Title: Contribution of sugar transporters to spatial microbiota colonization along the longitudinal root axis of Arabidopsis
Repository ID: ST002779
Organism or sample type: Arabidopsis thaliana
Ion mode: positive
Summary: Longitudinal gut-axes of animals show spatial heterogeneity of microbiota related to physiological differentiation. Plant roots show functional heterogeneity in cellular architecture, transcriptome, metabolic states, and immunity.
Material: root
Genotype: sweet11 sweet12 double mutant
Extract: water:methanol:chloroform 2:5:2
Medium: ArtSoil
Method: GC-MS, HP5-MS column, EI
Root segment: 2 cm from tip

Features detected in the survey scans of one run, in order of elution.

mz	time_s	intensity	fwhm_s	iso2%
267.1	1081	2.0e3	3	-
285.2	1081	3.7e3	2	10
417.2	1081	2.8e3	2	18
245.1	1081	2.3e3	2	-
315.1	1082	3.4e3	3	-
204.1	1082	3.4e3	4	-
247.1	1083	3.3e3	2	-
299.1	1083	9.0e3	3	16
387.1	1083	7.1e3	2	24
357.1	1083	2.4e3	2	18
96.0	1086	1.9e3	5	-
129.0	1087	5.4e3	3	-
204.1	1091	6.5e3	2	-
219.1	1091	3.2e3	2	-
292.1	1091	2.7e3	2	-
305.1	1091	2.6e3	2	-
239.1	1092	4.0e3	2	-
119.0	1094	2.1e3	3	-
133.0	1094	1.1e4	2	-
461.0	1094	8.7e3	2	-
489.1	1094	8.0e3	2	-
145.1	1094	7.9e3	2	-
206.1	1094	5.0e3	2	-
248.9	1094	3.9e3	2	-
340.0	1094	3.3e3	1	-
285.0	1094	3.0e3	2	15
462.9	1094	2.6e3	2	28
252.9	1094	2.5e3	3	-
387.0	1094	2.3e3	2	-
386.0	1094	2.0e3	2	-
235.0	1094	1.9e3	2	-
325.0	1094	1.7e4	2	-
205.1	1094	1.7e4	2	-
265.0	1094	1.5e4	2	-
399.0	1094	1.1e4	2	-
279.0	1094	1.0e4	2	-
475.0	1094	9.4e3	2	-
339.0	1094	8.5e3	2	-
117.0	1094	6.8e3	3	-
459.0	1094	6.0e3	2	-
535.0	1094	5.0e3	2	-
413.1	1094	4.8e3	2	-
280.1	1094	4.4e3	2	-
385.0	1094	4.2e3	2	-
251.0	1094	4.0e3	2	-
353.1	1094	3.9e3	2	-
96.0	1094	3.7e3	3	-
323.0	1094	3.5e3	2	-
87.0	1094	3.5e3	3	-
477.0	1094	3.3e3	2	18
487.1	1094	3.1e3	2	-
459.9	1094	3.0e3	2	-
563.1	1094	2.8e3	2	-
473.0	1094	2.8e3	2	-
491.1	1094	2.6e3	2	23
533.0	1094	2.6e3	2	-
414.1	1094	2.4e3	2	-
150.0	1094	2.2e3	4	-
382.9	1094	2.1e3	2	-
263.0	1095	2.5e3	2	-
595.0	1095	2.3e3	2	-
564.1	1095	2.0e3	2	-
84.0	1095	1.9e3	4	-
163.0	1095	1.9e3	2	-
331.1	1095	1.1e4	2	22
103.0	1095	8.8e3	3	-
204.1	1095	7.6e3	3	-
259.1	1095	5.2e3	2	18
319.1	1095	5.2e3	2	27
262.1	1095	4.8e3	2	-
305.1	1095	4.0e3	2	-
189.0	1095	3.2e3	3	-
97.0	1095	2.4e3	5	-
217.1	1095	1.8e4	3	23
307.1	1095	6.6e3	2	23
421.2	1095	4.5e3	2	25
89.0	1095	2.1e3	3	-
66.9	1097	2.0e3	61	-
132.0	1102	3.6e3	3	-
117.0	1102	5.9e3	3	-
369.3	1102	4.5e3	2	10
145.0	1102	2.4e3	2	-
404.1	1103	3.6e3	2	-
405.1	1103	1.9e3	2	-
307.1	1105	2.1e3	2	-
204.1	1109	4.4e3	8	-
197.0	1111	3.8e3	2	-
331.1	1111	3.1e3	2	-
233.0	1111	2.1e3	2	18
270.0	1112	2.0e3	2	-
389.1	1113	3.4e3	2	21
343.0	1113	2.1e3	2	-
315.1	1113	1.6e4	2	19
299.1	1113	1.3e4	2	19
387.1	1113	7.3e3	2	-
191.0	1113	6.3e3	5	-
305.1	1113	2.3e3	2	-
332.1	1113	2.0e3	2	-
246.1	1114	1.9e3	2	-
245.0	1116	2.5e3	2	-
243.1	1116	2.1e3	2	-
222.0	1118	2.1e3	1	-
221.1	1118	6.3e3	2	-
295.1	1118	3.0e3	2	-
369.1	1118	1.9e3	2	-
129.0	1123	4.6e3	2	-
201.0	1123	2.1e3	2	-
430.2	1126	9.2e3	2	21
360.1	1126	7.9e3	2	21
205.1	1126	6.6e3	2	-
401.1	1126	2.6e3	2	-
519.2	1126	2.1e3	2	-
89.0	1126	1.9e3	3	-
520.3	1127	5.2e3	2	-
245.1	1127	4.5e3	2	-
592.3	1127	1.9e3	2	-
165.0	1133	2.0e3	2	-
361.1	1137	3.6e3	2	18
206.1	1140	2.5e3	2	-
363.1	1142	5.9e3	2	16
383.4	1142	5.1e3	2	11
319.1	1142	3.2e3	2	-
97.0	1142	2.1e3	12	-
117.0	1142	7.6e3	4	-
273.1	1142	6.8e3	2	14
245.1	1142	3.0e3	2	-
157.0	1142	2.9e3	2	-
231.0	1142	2.8e3	2	-
257.0	1142	2.2e3	2	-
183.0	1142	2.1e3	2	-
161.0	1144	2.0e3	2	-
116.0	1144	2.6e3	3	-
114.0	1145	1.9e3	2	-
169.0	1146	1.2e4	2	17
129.0	1146	1.1e4	2	-
200.1	1146	8.0e3	2	-
319.1	1146	6.3e3	2	19
157.0	1146	4.1e3	2	-
156.0	1146	4.0e3	2	-
272.1	1146	3.6e3	2	-
130.1	1146	2.9e3	3	-
82.0	1146	2.8e3	2	-
110.0	1146	2.5e3	2	-
230.1	1146	2.4e3	2	-
246.0	1146	2.3e3	2	-
274.1	1146	2.2e3	1	-
233.0	1146	2.0e3	2	-
103.0	1146	1.5e4	2	-
271.1	1146	1.1e4	2	-
243.1	1146	1.0e4	2	-
218.1	1146	9.9e3	2	-
289.1	1146	7.5e3	2	25
219.1	1146	5.4e3	3	-
100.0	1146	4.8e3	2	-
331.1	1146	4.6e3	2	-
84.1	1146	4.5e3	2	-
189.0	1146	4.1e3	3	-
229.1	1146	3.9e3	1	-
245.1	1146	3.6e3	2	-
305.1	1146	2.8e3	2	-
184.0	1146	2.4e3	2	-
101.0	1146	2.2e3	10	-
231.0	1146	2.1e3	3	-
85.0	1146	2.1e3	3	-
186.0	1146	2.0e3	2	-
155.0	1147	2.6e3	3	-
143.0	1147	2.2e3	3	-
201.0	1147	2.1e3	2	-
191.0	1147	1.3e4	3	-
119.0	1147	2.5e3	5	-
203.0	1147	1.9e3	3	-
265.0	1148	1.7e4	2	-
133.0	1148	1.3e4	3	-
339.0	1148	1.2e4	2	-
280.1	1148	5.6e3	2	-
250.9	1148	4.7e3	2	-
249.0	1148	4.2e3	2	-
192.0	1148	3.7e3	3	-
285.0	1148	3.3e3	2	-
323.0	1148	3.0e3	2	-
132.0	1148	2.8e3	3	-
414.1	1148	2.6e3	2	-
163.0	1148	2.6e3	2	-
563.1	1148	2.5e3	2	-
387.0	1148	2.4e3	2	30
205.1	1148	1.5e4	3	-
279.1	1148	1.4e4	2	-
399.0	1148	1.4e4	2	-
461.0	1148	1.1e4	2	-
417.0	1148	1.0e4	2	13
145.1	1148	9.9e3	2	-
489.1	1148	9.7e3	2	-
475.0	1148	9.7e3	2	-
577.2	1148	9.3e3	2	-
459.0	1148	6.6e3	2	-
535.0	1148	6.1e3	2	-
193.0	1148	5.5e3	2	-
206.1	1148	5.3e3	3	-
384.9	1148	4.7e3	2	-
353.1	1148	4.1e3	2	-
579.2	1148	3.9e3	2	25
473.0	1148	3.9e3	2	-
487.1	1148	3.6e3	2	-
477.0	1148	3.6e3	2	19
87.0	1148	3.4e3	2	-
563.2	1148	3.1e3	2	-
235.0	1148	2.6e3	2	-
299.0	1148	2.6e3	3	-
537.0	1148	2.6e3	2	15
176.9	1148	2.5e3	3	-
595.0	1148	2.3e3	2	-
263.0	1148	2.1e3	2	-
549.0	1148	2.0e3	2	-
443.1	1148	2.0e3	2	-
413.1	1148	5.0e3	2	-
340.0	1148	4.8e3	2	-
462.9	1148	3.5e3	2	20
533.0	1148	3.1e3	2	-
491.1	1148	3.1e3	2	14
382.9	1148	2.7e3	1	-
534.0	1148	1.9e3	1	-
204.1	1156	6.2e3	5	-
361.1	1157	2.2e3	2	-
205.1	1160	2.6e3	3	-
101.0	1160	2.6e3	3	-
71.1	1160	2.6e3	2	-
203.0	1160	2.4e3	2	-
371.3	1160	1.2e4	2	11
239.2	1160	2.9e3	2	-
417.2	1165	2.0e3	2	21
361.2	1167	4.0e3	2	28
267.0	1167	2.7e3	3	-
295.1	1170	2.9e3	2	-
157.0	1171	2.9e3	2	-
218.1	1171	1.7e4	2	-
345.2	1171	7.9e3	2	20
221.0	1171	5.6e3	2	17
219.1	1171	5.3e3	2	-
128.0	1171	5.3e3	2	-
129.0	1171	4.8e3	3	-
258.1	1171	3.3e3	2	-
68.0	1171	2.9e3	2	-
116.0	1171	2.6e3	2	-
374.2	1171	2.6e3	1	-
70.0	1171	2.5e3	2	-
214.1	1171	2.2e3	2	-
102.0	1171	2.2e3	2	-
245.1	1171	1.9e3	2	-
246.1	1171	1.5e4	2	15
232.1	1171	1.2e4	2	15
191.0	1171	7.1e3	3	-
373.2	1171	4.8e3	2	-
260.1	1171	4.8e3	1	16
355.1	1171	4.6e3	2	22
273.1	1171	3.9e3	2	19
142.0	1171	2.9e3	2	-
158.0	1171	2.9e3	2	-
283.0	1171	2.5e3	2	-
445.2	1171	2.4e3	2	-
241.1	1171	2.2e3	1	-
212.1	1171	2.2e3	2	-
375.2	1171	1.9e3	2	-
100.0	1171	2.7e3	2	-
130.0	1171	2.7e3	2	-
397.4	1175	4.2e3	2	16
145.0	1175	3.0e3	2	-
117.0	1175	6.3e3	2	-
132.0	1175	4.5e3	2	-
129.0	1178	8.4e3	2	-
204.1	1180	7.3e3	2	-
204.1	1185	8.1e3	2	-
227.1	1185	4.6e3	2	20
205.0	1185	2.9e3	2	-
361.1	1185	2.6e3	2	25
331.1	1185	2.4e3	2	-
129.1	1186	9.3e3	3	-
190.1	1197	9.2e3	2	-
81.0	1197	5.9e3	2	-
109.0	1197	5.2e3	2	-
141.1	1197	5.1e3	2	-
234.1	1197	2.8e3	2	-
228.0	1197	2.7e3	2	-
374.1	1197	2.2e3	2	-
305.1	1198	1.8e4	2	-
203.1	1198	1.7e4	2	-
155.0	1198	1.7e4	2	-
321.1	1198	1.6e4	2	27
206.1	1198	1.5e4	2	-
291.1	1198	1.4e4	2	-
145.1	1198	1.4e4	2	-
215.1	1198	1.3e4	2	-
450.2	1198	1.1e4	2	-
347.1	1198	1.1e4	2	-
247.1	1198	1.1e4	2	-
306.1	1198	9.7e3	2	-
241.1	1198	8.8e3	2	-
232.1	1198	8.6e3	2	-
233.1	1198	8.3e3	3	-
293.1	1198	8.3e3	2	-
435.2	1198	8.0e3	2	-
101.0	1198	7.9e3	2	-
177.0	1198	7.3e3	2	-
163.0	1198	7.3e3	2	26
183.0	1198	6.6e3	2	-
317.1	1198	6.4e3	2	-
199.1	1198	6.4e3	2	-
307.1	1198	5.9e3	2	25
142.0	1198	5.9e3	2	-
292.1	1198	5.8e3	2	-
173.0	1198	5.5e3	2	-
89.0	1198	5.5e3	2	-
340.0	1198	5.4e3	2	-
115.0	1198	5.4e3	2	-
113.0	1198	5.4e3	2	-
175.0	1198	5.3e3	2	-
201.1	1198	5.1e3	2	-
116.0	1198	5.0e3	2	-
102.1	1198	4.9e3	2	-
87.0	1198	4.8e3	2	-
161.0	1198	4.6e3	2	-
156.1	1198	4.3e3	2	-
153.1	1198	4.2e3	2	-
303.1	1198	4.1e3	2	-
318.1	1198	4.1e3	2	-
251.0	1198	3.9e3	2	-
235.1	1198	3.7e3	2	-
181.0	1198	3.7e3	2	-
85.0	1198	3.4e3	2	-
202.1	1198	3.4e3	2	-
242.1	1198	3.3e3	2	-
304.1	1198	3.3e3	2	-
151.0	1198	3.1e3	2	-
294.1	1198	3.0e3	2	-
443.1	1198	2.8e3	2	-
335.1	1198	2.6e3	2	-
185.0	1198	2.6e3	2	-
99.0	1198	2.5e3	2	-
88.0	1198	2.3e3	2	-
128.0	1198	2.2e3	3	-
154.0	1198	2.1e3	2	-
237.0	1198	1.9e3	1	-
279.1	1198	1.6e4	2	-
345.1	1198	1.4e4	2	-
399.0	1198	1.4e4	2	-
339.0	1198	1.3e4	2	-
461.0	1198	9.9e3	2	-
475.0	1198	9.8e3	2	-
359.1	1198	8.7e3	2	-
413.0	1198	7.7e3	2	-
280.1	1198	7.3e3	2	-
227.1	1198	7.0e3	2	-
535.0	1198	5.8e3	2	-
353.1	1198	5.1e3	2	-
255.0	1198	5.0e3	2	-
463.1	1198	4.9e3	2	-
249.0	1198	4.6e3	2	-
263.0	1198	4.4e3	2	-
385.0	1198	4.3e3	2	-
289.1	1198	4.1e3	2	-
285.0	1198	3.8e3	2	-
464.2	1198	3.7e3	2	26
139.0	1198	3.6e3	2	-
477.0	1198	3.3e3	2	23
579.2	1198	3.3e3	2	-
349.1	1198	3.2e3	2	22
533.0	1198	3.2e3	2	-
373.1	1198	3.2e3	2	-
187.0	1198	3.0e3	2	-
277.1	1198	2.6e3	2	-
382.9	1198	2.4e3	2	-
310.9	1198	2.4e3	2	-
377.1	1198	2.3e3	2	-
275.1	1198	2.2e3	2	-
179.0	1198	2.2e3	2	-
405.0	1198	2.1e3	2	-
167.0	1198	2.1e3	2	-
427.1	1198	2.0e3	2	-
184.0	1198	2.0e3	2	-
489.1	1198	1.1e4	2	-
577.2	1198	7.4e3	2	-
459.0	1198	7.2e3	2	-
473.0	1198	4.0e3	2	-
487.1	1198	3.8e3	2	-
491.1	1198	3.5e3	2	21
563.1	1198	2.7e3	2	-
549.1	1198	2.5e3	2	-
537.0	1198	2.2e3	2	22
256.0	1198	2.2e3	2	-
386.9	1198	2.2e3	2	-
534.0	1198	1.9e3	2	-
386.0	1198	1.9e3	2	-
225.0	1198	2.2e3	2	-
519.0	1198	1.9e3	2	-
197.0	1199	1.3e4	1	-
270.1	1199	5.0e3	2	-
112.1	1201	2.0e3	2	-
213.1	1201	4.0e3	2	-
98.1	1201	2.9e3	2	-
159.0	1201	2.7e3	2	-
84.0	1201	2.3e3	2	-
